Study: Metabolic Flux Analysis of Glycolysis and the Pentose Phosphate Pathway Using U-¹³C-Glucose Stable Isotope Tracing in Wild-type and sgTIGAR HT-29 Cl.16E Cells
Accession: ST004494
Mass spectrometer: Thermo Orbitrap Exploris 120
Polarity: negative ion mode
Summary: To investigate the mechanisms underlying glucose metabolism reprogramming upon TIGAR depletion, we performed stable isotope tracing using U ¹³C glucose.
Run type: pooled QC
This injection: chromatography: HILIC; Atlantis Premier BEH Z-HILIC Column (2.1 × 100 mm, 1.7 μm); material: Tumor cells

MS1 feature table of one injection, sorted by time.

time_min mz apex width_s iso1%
0.02 123.902 4.9e5 2 -
0.04 187.861 4.4e5 1 -
0.04 189.858 2.8e5 1 -
0.04 136.863 1.8e5 3 -
0.04 143.865 2.2e5 1 -
0.05 168.887 2.0e5 2 -
0.06 195.906 2.0e5 2 -
0.07 226.932 5.1e5 8 -
0.07 122.894 2.8e5 2 -
0.07 132.868 6.8e5 4 -
0.07 195.906 2.5e5 5 -
0.07 214.880 6.3e5 8 -
0.07 186.898 5.9e5 8 -
0.07 268.942 4.1e5 9 -
0.07 112.052 3.0e5 5 -
0.07 168.887 2.5e5 6 -
0.07 119.947 2.4e5 4 -
0.07 216.877 2.1e5 8 -
0.07 230.980 1.9e5 7 -
0.08 241.899 3.2e5 8 -
0.08 188.986 2.6e5 8 -
0.08 188.895 2.0e5 5 -
0.08 168.989 1.1e6 3 -
0.09 187.861 8.6e5 4 -
0.09 189.858 5.8e5 8 -
0.09 162.839 3.9e5 3 -
0.09 141.868 5.0e5 8 -
0.09 143.865 3.8e5 3 -
0.09 160.842 3.6e5 1 -
0.09 116.929 2.9e5 2 -
0.09 213.917 2.0e5 7 -
0.10 215.960 2.1e5 8 -
0.11 122.894 2.9e5 6 -
0.11 116.929 2.7e5 1 -
0.11 187.861 7.4e5 5 -
0.12 168.989 1.1e6 3 -
0.13 162.839 3.3e5 4 -
0.15 85.004 3.2e5 6 -
0.15 112.052 2.9e5 4 -
0.17 143.991 4.0e5 7 -
0.17 168.989 1.1e6 3 -
0.17 119.947 2.6e5 4 -
0.20 116.929 3.7e5 6 -
0.22 168.989 1.0e6 1 -
0.23 112.052 2.8e5 2 -
0.24 168.989 1.1e6 5 -
0.26 112.052 2.6e5 2 -
0.27 154.947 2.0e5 2 -
0.27 85.004 2.6e5 3 -
0.29 85.004 3.6e5 1 -
0.30 143.991 4.1e5 5 -
0.30 119.947 3.0e5 5 -
0.32 143.991 3.5e5 1 -
0.33 915.599 3.5e5 2 59
0.34 607.070 1.4e6 1 31
0.34 407.296 7.6e5 1 -
0.34 655.422 4.4e5 2 49
0.34 661.439 2.7e5 1 37
0.34 243.899 1.6e6 2 -
0.34 489.277 1.1e6 2 31
0.34 443.248 7.7e5 1 21
0.34 623.065 7.3e5 2 36
0.34 245.895 6.8e5 2 -
0.34 91.022 6.7e5 2 -
0.34 165.041 6.7e5 2 -
0.34 611.063 4.0e5 1 30
0.34 149.010 3.9e5 2 -
0.34 425.306 3.1e5 1 32
0.34 627.059 2.4e5 2 -
0.34 172.958 2.0e5 4 -
0.34 656.947 1.9e5 2 -
0.34 217.878 1.8e5 2 -
0.35 434.266 1.6e6 2 27
0.35 860.535 1.2e6 1 55
0.35 848.535 1.1e6 1 49
0.35 543.296 9.5e5 2 30
0.35 417.322 6.7e5 2 17
0.35 242.176 6.0e5 2 -
0.35 389.291 5.9e5 2 -
0.35 449.135 5.6e5 2 24
0.35 555.286 5.3e5 2 41
0.35 297.047 4.4e5 4 -
0.35 567.286 3.6e5 2 -
0.35 628.036 3.6e5 2 -
0.35 626.040 3.3e5 2 24
0.35 402.135 2.9e5 1 -
0.35 154.947 2.7e5 3 -
0.35 313.078 2.6e5 1 -
0.35 171.885 2.4e5 2 -
0.35 527.088 2.3e5 1 -
0.35 862.445 2.2e5 1 78
0.35 375.185 2.2e5 2 -
0.35 463.012 2.2e5 1 -
0.35 144.866 2.1e5 1 -
0.35 205.160 1.8e6 2 13
0.35 437.240 4.9e5 1 -
0.35 186.114 2.6e5 1 -
0.35 160.936 2.3e5 2 -
0.35 410.222 2.1e5 1 -
0.35 225.008 2.0e5 2 -
0.35 404.150 1.6e6 2 22
0.35 301.166 1.1e6 2 13
0.35 321.207 9.4e5 2 -
0.35 791.487 4.7e5 3 72
0.35 550.282 4.7e5 2 -
0.35 390.240 2.4e5 1 -
0.35 89.024 2.3e5 21 -
0.35 518.967 2.0e5 2 -
0.36 250.145 1.6e6 2 -
0.36 233.155 1.4e6 2 -
0.36 899.346 1.4e6 2 54
0.36 819.518 1.1e6 2 47
0.36 911.346 1.1e6 2 51
0.36 221.155 1.1e6 2 -
0.36 418.974 6.7e5 2 -
0.36 253.144 5.4e5 5 -
0.36 564.261 4.7e5 1 -
0.36 891.368 4.4e5 1 -
0.36 359.165 3.8e5 2 -
0.36 507.288 3.7e5 2 -
0.36 413.197 3.4e5 2 -
0.36 468.970 3.3e5 2 -
0.36 800.308 3.0e5 1 -
0.36 570.260 3.0e5 2 -
0.36 865.502 3.0e5 2 -
0.36 793.502 2.8e5 2 -
0.36 367.231 2.7e5 1 -
0.36 78.814 2.4e5 1 -
0.36 349.242 1.9e5 2 -
0.36 236.105 1.9e5 2 -
0.36 120.032 1.9e5 4 -
0.36 116.929 1.8e6 3 -
0.36 309.280 1.5e6 3 -
0.36 337.311 9.0e5 2 -
0.36 905.347 8.0e5 1 50
0.36 425.057 7.2e5 2 -
0.36 368.242 7.1e5 2 -
0.36 427.053 6.4e5 2 -
0.36 658.516 6.3e5 2 -
0.36 368.977 5.7e5 1 -
0.36 381.232 5.3e5 2 -
0.36 481.299 5.3e5 4 -
0.36 561.287 4.7e5 2 -
0.36 407.187 4.6e5 1 -
0.36 447.270 3.9e5 2 -
0.36 298.130 3.6e5 7 -
0.36 893.366 3.2e5 1 -
0.36 121.270 3.1e5 1 -
0.36 657.504 2.7e5 2 -
0.36 86.000 2.3e5 1 -
0.37 713.321 1.1e6 2 -
0.37 211.134 1.0e6 2 -
0.37 224.028 8.7e5 5 -
0.37 745.503 8.5e5 2 -
0.37 295.264 7.1e5 3 -
0.37 297.280 5.8e5 2 -
0.37 340.210 5.8e5 4 -
0.37 717.471 5.0e5 2 -
0.37 298.072 3.1e5 2 -
0.37 79.037 2.8e5 1 -
0.37 239.060 1.8e6 4 -
0.37 751.248 1.6e6 2 45
0.37 473.059 1.3e6 2 26
0.37 765.263 1.1e6 2 43
0.37 201.071 8.7e5 4 -
0.37 630.485 8.6e5 2 -
0.37 711.307 8.2e5 2 42
0.37 289.087 7.7e5 3 -
0.37 850.596 6.5e5 2 -
0.37 487.051 6.3e5 2 -
0.37 697.309 5.7e5 1 -
0.37 134.895 5.4e5 3 -
0.37 472.056 5.2e5 2 -
0.37 718.474 4.3e5 1 -
0.37 397.226 4.0e5 2 -
0.37 409.236 3.2e5 3 -
0.37 240.059 2.8e5 4 -
0.37 121.769 2.3e5 2 -
0.38 492.046 1.8e6 2 17
0.38 729.297 1.2e6 2 37
0.38 753.296 1.0e6 2 38
0.38 347.203 9.2e5 3 -
0.38 705.297 9.1e5 1 -
0.38 691.211 9.0e5 2 -
0.38 353.200 7.8e5 2 -
0.38 729.278 7.5e5 1 -
0.38 830.592 7.4e5 5 -
0.38 669.437 7.2e5 2 -
0.38 773.533 6.3e5 2 73
0.38 561.487 6.2e5 2 -
0.38 78.815 6.0e5 1 -
0.38 631.489 5.9e5 1 -
0.38 385.236 5.4e5 2 -
0.38 852.612 5.4e5 2 -
0.38 341.270 5.3e5 3 -
0.38 75.922 5.3e5 2 -
0.38 366.226 4.9e5 4 -
0.38 78.591 4.7e5 2 -
0.38 562.490 4.7e5 2 -
0.38 607.252 4.5e5 4 -
